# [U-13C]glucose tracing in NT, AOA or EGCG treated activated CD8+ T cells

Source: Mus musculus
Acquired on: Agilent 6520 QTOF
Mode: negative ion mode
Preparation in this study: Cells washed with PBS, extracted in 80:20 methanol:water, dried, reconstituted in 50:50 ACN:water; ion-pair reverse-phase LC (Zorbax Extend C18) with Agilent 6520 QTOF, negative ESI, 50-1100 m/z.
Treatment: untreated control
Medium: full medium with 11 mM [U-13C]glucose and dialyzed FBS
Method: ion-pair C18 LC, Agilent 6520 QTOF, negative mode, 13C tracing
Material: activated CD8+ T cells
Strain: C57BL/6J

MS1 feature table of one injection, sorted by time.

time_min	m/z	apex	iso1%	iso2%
1.50	467.008	1.7e3	-	-
1.50	311.000	1.5e3	-	-
1.50	407.256	1.3e3	-	-
1.50	531.008	1.3e3	-	-
1.50	210.997	1.3e3	-	-
1.51	295.001	2.1e3	-	-
1.51	393.002	2.5e3	-	-
1.51	325.000	2.4e3	-	-
1.51	379.001	2.4e3	-	-
1.51	319.000	2.3e3	-	-
1.51	327.004	1.9e3	-	-
1.51	411.003	1.9e3	-	-
1.51	519.015	1.7e3	-	-
1.51	471.007	1.7e3	-	-
1.51	285.001	1.3e3	-	-
1.51	383.011	2.0e3	-	-
1.51	425.004	1.9e3	-	-
1.51	194.995	1.8e3	-	-
1.51	445.010	1.7e3	-	-
1.51	191.010	1.4e3	-	-
1.51	503.009	1.4e3	-	-
1.51	114.995	1.4e3	-	-
1.52	264.997	2.7e3	-	-
1.52	423.003	2.6e3	-	-
1.52	317.005	1.9e3	-	-
1.52	349.002	1.8e3	-	-
1.52	246.996	1.7e3	-	-
1.52	303.001	1.7e3	-	-
1.52	533.024	1.4e3	-	-
1.52	268.997	2.8e3	-	-
1.52	333.005	2.2e3	-	-
1.52	345.003	2.2e3	-	-
1.52	487.010	2.0e3	20	73
1.52	241.997	1.4e3	-	-
1.53	262.996	2.7e3	-	-
1.53	353.002	2.0e3	-	-
1.53	397.006	1.8e3	-	-
1.53	449.012	1.7e3	-	-
1.53	230.998	1.6e3	-	-
1.53	459.010	1.4e3	-	-
1.53	207.003	1.3e3	-	-
1.53	138.019	2.8e3	-	-
1.53	399.008	1.9e3	-	-
1.53	335.001	1.8e3	-	-
1.53	497.017	1.5e3	-	-
1.53	228.996	1.9e3	-	-
1.54	226.995	3.7e3	-	-
1.54	301.003	2.5e3	-	-
1.54	278.991	2.3e3	-	-
1.54	274.994	2.1e3	-	-
1.55	337.010	2.8e3	-	-
1.55	409.004	1.9e3	-	-
1.55	311.002	1.7e3	-	-
1.55	271.009	1.7e3	-	-
1.55	415.013	2.0e3	20	-
1.55	441.005	2.0e3	-	-
1.55	449.008	1.7e3	-	-
1.55	491.005	1.6e3	-	-
1.55	533.013	1.5e3	-	-
1.55	513.014	1.4e3	25	107
1.55	149.019	1.3e3	-	-
1.56	401.008	2.5e3	-	-
1.56	395.003	2.0e3	24	-
1.56	230.998	1.9e3	-	-
1.56	479.015	1.5e3	-	-
1.56	278.986	2.5e3	-	-
1.56	234.998	1.7e3	-	-
1.56	292.996	1.7e3	-	-
1.56	489.014	1.6e3	-	-
1.56	499.011	1.5e3	-	-
1.56	529.018	1.3e3	-	-
1.57	310.997	1.9e3	-	-
1.57	431.007	1.9e3	-	-
1.57	487.016	1.8e3	-	-
1.57	236.996	1.7e3	-	-
1.57	346.871	1.7e3	-	-
1.57	348.868	1.3e3	-	-
1.57	387.011	2.6e3	-	-
1.57	401.012	2.4e3	-	-
1.57	439.009	2.0e3	-	-
1.57	483.014	2.0e3	-	-
1.57	317.008	2.0e3	-	-
1.57	238.998	1.9e3	-	-
1.57	449.015	1.8e3	-	-
1.57	481.009	1.7e3	-	-
1.57	355.010	3.4e3	-	-
1.57	419.012	2.5e3	-	-
1.57	417.013	2.3e3	-	-
1.57	397.008	2.0e3	-	-
1.57	299.004	2.0e3	-	-
1.57	255.014	1.9e3	-	-
1.57	519.014	1.5e3	-	-
1.58	319.005	2.8e3	-	-
1.58	345.001	2.2e3	-	-
1.58	330.999	2.2e3	-	-
1.58	435.008	2.1e3	-	-
1.58	385.007	2.0e3	-	-
1.58	447.015	2.0e3	-	-
1.58	275.000	1.9e3	-	-
1.58	413.010	1.9e3	-	-
1.58	533.017	1.5e3	-	-
1.58	491.012	1.4e3	-	-
1.58	359.001	2.7e3	-	-
1.58	333.008	2.4e3	-	-
1.58	132.997	2.0e3	-	-
1.58	365.013	1.8e3	-	-
1.58	143.070	1.8e3	-	-
1.58	477.014	1.7e3	-	-
1.58	505.017	1.6e3	-	-
1.58	249.151	1.6e3	-	-
1.59	277.144	2.6e3	-	-
1.59	445.011	1.9e3	-	-
1.59	351.004	3.1e3	-	-
1.59	469.015	2.2e3	-	-
1.59	283.006	1.9e3	-	-
1.59	267.001	1.8e3	-	-
1.59	475.009	1.7e3	-	-
1.59	337.013	2.5e3	18	-
1.59	303.006	2.0e3	-	-
1.59	293.000	1.4e3	-	-
1.60	343.000	3.1e3	14	-
1.60	301.006	2.5e3	-	-
1.60	399.011	2.0e3	-	-
1.60	457.008	1.9e3	-	-
1.60	213.000	2.6e3	-	-
1.60	325.003	2.5e3	-	-
1.60	299.258	1.3e3	-	-
1.61	359.005	2.4e3	-	-
1.61	251.003	2.1e3	-	-
1.61	427.009	1.7e3	-	-
1.61	311.003	1.5e3	-	-
1.61	531.010	1.4e3	-	-
1.61	236.996	1.9e3	-	-
1.61	221.079	1.5e3	-	-
1.61	266.999	1.4e3	-	-
1.62	271.136	3.5e3	-	-
1.62	421.154	2.9e3	23	33
1.62	255.016	1.7e3	-	-
1.62	295.009	2.1e3	-	-
1.62	483.007	1.6e3	-	-
1.63	223.021	4.3e3	15	-
1.63	228.996	2.5e3	-	-
1.63	271.226	2.2e3	-	-
1.63	287.003	2.2e3	-	-
1.63	242.992	2.1e3	-	-
1.63	193.085	1.7e3	-	-
1.63	260.994	1.6e3	-	-
1.63	231.001	1.5e3	-	-
1.63	249.978	1.3e3	-	-
1.63	166.995	1.3e3	-	-
1.64	198.992	2.4e3	-	-
1.64	353.004	1.9e3	-	-
1.64	439.007	1.8e3	-	-
1.64	233.000	1.6e3	-	-
1.64	194.993	4.0e3	-	-
1.64	130.993	3.1e3	-	-
1.64	234.997	1.9e3	-	-
1.64	293.175	3.5e3	-	-
1.64	185.080	2.9e3	-	-
1.64	191.010	2.4e3	-	-
1.65	159.007	2.5e3	-	-
1.65	150.998	1.7e3	-	-
1.65	503.013	1.3e3	-	-
1.66	443.001	1.5e3	-	-
1.66	292.997	1.4e3	-	-
1.66	267.002	1.7e3	-	-
1.67	254.030	2.5e3	-	-
1.67	399.005	2.3e3	-	-
1.68	694.964	3.5e3	-	-
1.68	441.002	3.4e3	-	-
1.68	232.996	3.2e3	-	-
1.68	264.997	3.0e3	-	-
1.68	473.005	2.8e3	-	-
1.68	220.994	2.7e3	-	-
1.68	469.011	2.5e3	14	87
1.68	407.003	2.4e3	-	-
1.68	744.961	2.3e3	-	-
1.68	413.007	2.2e3	-	-
1.68	238.996	2.2e3	-	-
1.68	505.009	2.1e3	-	-
1.68	487.011	2.1e3	-	-
1.68	449.009	2.0e3	-	-
1.68	457.003	2.0e3	-	-
1.68	501.014	1.9e3	-	-
1.68	467.010	1.9e3	-	-
1.68	489.002	1.8e3	-	-
1.68	477.007	1.7e3	-	-
1.68	535.011	1.4e3	-	-
1.68	269.000	4.5e3	-	-
1.68	301.001	4.3e3	-	-
1.68	357.002	4.3e3	13	-
1.68	303.002	4.3e3	-	-
1.68	351.006	4.2e3	-	-
1.68	369.003	4.2e3	14	96
1.68	289.005	4.2e3	-	-
1.68	353.002	4.0e3	-	-
1.68	408.998	3.9e3	-	-
1.68	236.997	3.8e3	-	-
1.68	387.012	3.7e3	-	-
1.68	144.923	3.6e3	-	-
